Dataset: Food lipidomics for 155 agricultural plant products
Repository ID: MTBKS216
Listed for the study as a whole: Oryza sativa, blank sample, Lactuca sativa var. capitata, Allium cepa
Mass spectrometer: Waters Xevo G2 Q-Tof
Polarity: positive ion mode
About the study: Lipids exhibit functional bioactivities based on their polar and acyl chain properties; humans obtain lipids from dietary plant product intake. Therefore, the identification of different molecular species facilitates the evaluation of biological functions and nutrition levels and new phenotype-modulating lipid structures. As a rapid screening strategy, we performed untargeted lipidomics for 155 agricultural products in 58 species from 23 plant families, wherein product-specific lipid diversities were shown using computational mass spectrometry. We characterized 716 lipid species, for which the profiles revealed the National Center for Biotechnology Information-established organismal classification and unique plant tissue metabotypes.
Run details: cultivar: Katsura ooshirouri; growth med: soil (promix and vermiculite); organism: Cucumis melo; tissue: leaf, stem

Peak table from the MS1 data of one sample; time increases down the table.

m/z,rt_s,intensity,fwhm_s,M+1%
144.9825,2,8.6e2,1,-
113.0721,3,3.6e2,2,-
171.1466,4,1.2e3,2,-
146.9841,4,3.3e2,4,-
169.1332,4,3.2e2,4,-
169.1221,4,3.4e2,2,-
146.9786,4,3.3e2,3,-
197.0063,5,3.1e2,1,-
111.0921,6,3.4e2,4,-
207.1580,6,3.5e2,3,-
391.2852,7,5.1e2,2,-
144.9860,8,5.3e2,4,-
169.1406,8,3.3e2,2,-
169.1266,8,4.6e2,3,-
213.1817,9,5.5e2,1,-
182.9818,9,4.3e2,2,-
196.9963,9,5.6e2,2,-
155.9734,10,4.9e2,4,-
111.0892,10,4.2e2,1,-
171.1519,10,4.7e2,2,-
199.1697,10,3.8e2,2,-
149.0222,11,3.9e2,1,-
391.2740,11,3.6e2,2,-
144.9873,12,4.3e2,3,-
146.9802,12,3.6e2,2,-
190.9585,12,6.0e2,7,-
134.0819,13,1.1e3,1,-
171.1510,14,7.1e2,5,-
195.1180,15,5.8e2,3,-
225.0745,15,4.6e2,7,-
763.1878,15,3.7e2,7,-
104.1074,16,1.3e3,6,-
118.0863,16,1.2e3,3,-
177.0557,16,1.2e3,8,-
184.0816,16,8.6e2,3,20
205.1238,16,7.5e2,5,-
157.0845,16,6.2e2,5,-
341.1324,16,5.9e2,8,-
127.0423,16,4.3e2,5,-
219.1030,16,4.1e2,7,-
